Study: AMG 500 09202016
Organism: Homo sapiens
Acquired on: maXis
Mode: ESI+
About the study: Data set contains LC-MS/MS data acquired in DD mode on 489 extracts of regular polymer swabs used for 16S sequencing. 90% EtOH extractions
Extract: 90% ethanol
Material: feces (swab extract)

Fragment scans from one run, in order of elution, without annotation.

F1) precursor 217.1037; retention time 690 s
high (40-100%): 217.1038
mid (10-40%): 194.1682, 193.1539, 175.9491, 169.9431, 151.9372, 149.9393, 141.0445, 113.9627

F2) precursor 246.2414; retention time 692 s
high (40-100%): 246.2417
mid (10-40%): 221.9599, 88.0752
low (0-10%): 239.0001, 235.0214, 228.2313, 227.1803, 221.9323, 205.1326, 205.0672, 201.8595, 192.9892, 188.9273, 175.1329, 124.0849, 109.0984, 102.0929, 81.0701, 75.0529

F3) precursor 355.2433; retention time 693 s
high (40-100%): 355.2471
mid (10-40%): 353.1870, 337.2427, 294.1775, 283.1708, 256.9529, 241.1724, 191.1078, 179.9561, 151.1470, 139.1511, 137.1287, 135.0929, 95.0853
low (0-10%): 353.2412, 348.8618, 274.0046, 265.1732, 86.0933

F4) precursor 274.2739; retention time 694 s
high (40-100%): 274.2754
mid (10-40%): 163.1525, 135.0891, 102.0926
low (0-10%): 234.8790

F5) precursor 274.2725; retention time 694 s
high (40-100%): 274.2740
mid (10-40%): 256.2595, 239.1654
low (0-10%): 257.2524, 252.8526, 241.2734, 236.8882, 229.9967, 183.1647, 172.1630, 160.9882, 92.9059, 84.0809

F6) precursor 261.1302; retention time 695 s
high (40-100%): 261.1294
low (0-10%): 231.9826, 180.1437, 120.0796, 113.9645, 110.0585

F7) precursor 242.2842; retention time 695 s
high (40-100%): 242.2852
mid (10-40%): 163.1519, 152.1530, 113.0982, 97.0985
low (0-10%): 187.0941, 155.9727, 148.9733, 137.0590, 99.1128

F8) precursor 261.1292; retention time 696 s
high (40-100%): 261.1324
mid (10-40%): 259.1222, 208.8852, 201.1155, 193.0848, 127.0715, 99.0453
low (0-10%): 258.9691, 244.1627, 236.9260, 231.9009, 229.8937, 218.9349, 180.0198, 121.0949

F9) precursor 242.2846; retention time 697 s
high (40-100%): 242.2846
mid (10-40%): 196.1788, 184.1269
low (0-10%): 236.8712, 218.8642, 137.0961, 81.0710

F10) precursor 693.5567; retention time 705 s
high (40-100%): 552.5365
mid (10-40%): 691.5507, 553.5383, 551.5189, 550.5199, 308.2957
low (0-10%): 693.5490, 691.3948, 554.5424, 552.7068, 552.4801, 535.5230, 534.5215, 494.8634, 387.3921, 365.2139, 340.3194, 327.3114, 326.3034, 314.2811, 184.0714, 175.1520, 137.0615, 133.1012, 123.1136, 109.1041, 85.1020, 81.0719

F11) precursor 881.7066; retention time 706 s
high (40-100%): 881.7053
mid (10-40%): 311.2944
low (0-10%): 879.7654, 878.7594, 878.5280, 877.7500, 853.0842, 838.5702, 650.6183, 626.3778, 610.8640, 597.4272, 518.9326, 472.9228, 422.1114, 359.2478, 350.1949, 322.1180, 313.3004, 312.2984, 185.0740, 173.1283, 163.1426, 149.1368, 141.0728, 133.1040, 122.8468, 109.1011

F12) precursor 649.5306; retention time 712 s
high (40-100%): 508.5095
mid (10-40%): 509.5143, 509.4607, 490.4978, 264.2664
low (0-10%): 647.4421, 635.3752, 633.6539, 633.6243, 632.6375, 614.6310, 598.1017, 591.4047, 588.5182, 510.5160, 509.2415, 491.4998, 308.2951, 284.2940, 266.2791, 256.2640, 246.1942, 225.2211, 142.0264, 111.1160, 95.0884, 85.1019, 81.0673

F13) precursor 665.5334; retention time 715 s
high (40-100%): 665.5349
mid (10-40%): 663.4670, 117.0906
low (0-10%): 663.6039, 662.5693, 524.4871, 523.4659, 521.4579, 495.2616, 494.3672, 476.3140, 472.3791, 467.3892, 390.1277, 313.3079, 311.2897, 298.2086, 284.2936, 266.2852, 233.1773, 175.1339, 173.1520, 171.1383, 156.0984, 147.1155, 121.0747, 108.0859, 99.0832

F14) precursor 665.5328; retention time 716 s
high (40-100%): 665.5316
mid (10-40%): 117.0927
low (0-10%): 663.6245, 663.4528, 662.5944, 608.3953, 582.4474, 579.9875, 524.4613, 523.4738, 521.4521, 466.4702, 311.3041, 301.2179, 299.2611, 294.2714, 289.2066, 284.2915, 283.2715, 264.2757, 255.2331, 213.1594, 199.0592, 183.1142, 115.1125, 115.0777, 101.0577, 87.0422

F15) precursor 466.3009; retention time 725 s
high (40-100%): 466.2979
mid (10-40%): 464.4181, 448.3159, 418.8653, 411.7980, 367.1227, 358.2062, 335.2812, 309.0688, 239.1470, 228.1104, 227.2021, 224.9976, 203.2174, 159.1207, 149.1345, 147.1191, 126.0256
low (0-10%): 446.1639, 302.1436, 299.0513, 283.1742, 250.1158, 246.2250, 239.0665, 217.2025, 178.0536, 163.1454

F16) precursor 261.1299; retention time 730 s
high (40-100%): 261.1302
low (0-10%): 241.8980, 215.0715, 123.1203

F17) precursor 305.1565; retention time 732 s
high (40-100%): 303.1363, 243.8659, 199.1703, 135.1152, 118.0887
mid (10-40%): 303.1027, 298.9160, 286.2256, 168.0955, 163.9022, 113.9607, 113.0528

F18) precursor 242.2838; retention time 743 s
high (40-100%): 242.2870
mid (10-40%): 231.9020, 208.8819
low (0-10%): 210.9930, 209.0680, 202.8700, 190.8734, 187.1535, 181.9501, 155.9755, 90.9440

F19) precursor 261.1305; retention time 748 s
high (40-100%): 261.1311
mid (10-40%): 149.9839
low (0-10%): 259.1790, 237.9104, 226.8892, 220.8653, 219.9331, 210.9073, 208.8836, 203.0692, 123.1128, 111.1158, 102.0928, 100.9430

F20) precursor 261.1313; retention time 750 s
high (40-100%): 261.1296
mid (10-40%): 208.8948, 190.8675, 101.0614
low (0-10%): 233.9141, 220.8652

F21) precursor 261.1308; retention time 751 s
high (40-100%): 261.1322
mid (10-40%): 231.8987
low (0-10%): 259.2056, 259.1091, 232.8213, 226.9002, 206.8694, 188.0252, 186.9900, 186.9350, 139.0742

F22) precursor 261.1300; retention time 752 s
high (40-100%): 261.1273
mid (10-40%): 84.0790
low (0-10%): 240.9047, 231.2494, 226.8948, 221.8763, 220.8401, 200.1024, 189.8353, 133.0134, 126.9677, 113.9683

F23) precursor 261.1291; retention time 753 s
high (40-100%): 261.1283
mid (10-40%): 254.8785, 239.8890, 85.9275
low (0-10%): 237.9474, 114.0396

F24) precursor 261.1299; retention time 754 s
high (40-100%): 261.1309
mid (10-40%): 155.9765, 107.0889
low (0-10%): 249.8971, 238.9359, 238.8910, 237.9899, 236.8740, 232.9020, 230.1438, 228.8733, 226.8972, 218.7930, 216.1151, 204.9456, 167.9786, 76.9282

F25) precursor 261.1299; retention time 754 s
high (40-100%): 261.1293
mid (10-40%): 259.2734, 257.8988, 238.8878, 237.0734, 169.0975, 131.9816, 114.0556, 99.0438
low (0-10%): 259.0524, 254.8877, 246.9054, 239.0754, 236.8701, 224.8751, 214.9302, 199.1701, 194.0114, 167.9835, 165.0661, 150.9528, 133.9055, 114.9443, 87.1019

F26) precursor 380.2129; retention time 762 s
high (40-100%): 357.1859, 355.1935
mid (10-40%): 346.2577, 341.1797, 339.1835, 337.1800, 335.8824, 334.8777, 329.9188, 328.9684, 286.8941, 283.8118, 281.0986, 272.9098, 255.0570, 236.0679, 213.0480, 203.0227, 199.0607, 199.0273, 197.0450, 195.0681, 189.0092, 174.9863, 169.9626, 160.9901, 153.0161, 113.9742

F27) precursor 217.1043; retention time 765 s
high (40-100%): 217.1054
mid (10-40%): 210.9231, 205.9149, 183.9329, 153.9380, 152.9411, 151.9379, 143.1189, 133.9717, 131.9427, 114.9479, 110.9933, 95.0850, 81.0676
low (0-10%): 193.9826, 184.9664, 152.1222, 138.9794, 126.9712, 116.9713, 113.9645, 83.9244

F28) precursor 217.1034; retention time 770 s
high (40-100%): 217.1007
mid (10-40%): 174.9565, 131.9736, 97.0999
low (0-10%): 194.9849, 193.0651, 192.9662, 166.9958, 164.9844, 155.9882, 153.9400, 151.9388, 147.9896, 133.9280, 133.0165

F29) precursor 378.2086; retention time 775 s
high (40-100%): 355.1930
mid (10-40%): 376.0789, 360.8741, 359.9453, 353.1928, 351.1581, 349.8441, 336.1554, 335.1678, 333.8680, 312.8687, 312.8160, 312.7947, 299.9059, 298.8821, 265.0713, 264.0833, 259.1957, 255.0588, 196.0166, 189.0234, 189.0016, 179.0502, 175.9824, 175.0068, 152.9957, 142.0070, 112.9036

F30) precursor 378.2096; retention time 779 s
high (40-100%): 355.1914, 353.1783
mid (10-40%): 357.2024, 353.1380, 343.8748, 336.1636, 335.1659, 331.2187, 319.9426, 311.3429, 291.1754, 290.8463, 283.3290, 280.8507, 279.8881, 270.0367, 255.9630, 252.1189, 227.2041, 206.0578, 199.0102, 194.9163, 188.8992, 165.0437, 164.9971, 151.0230, 129.9671, 115.0574
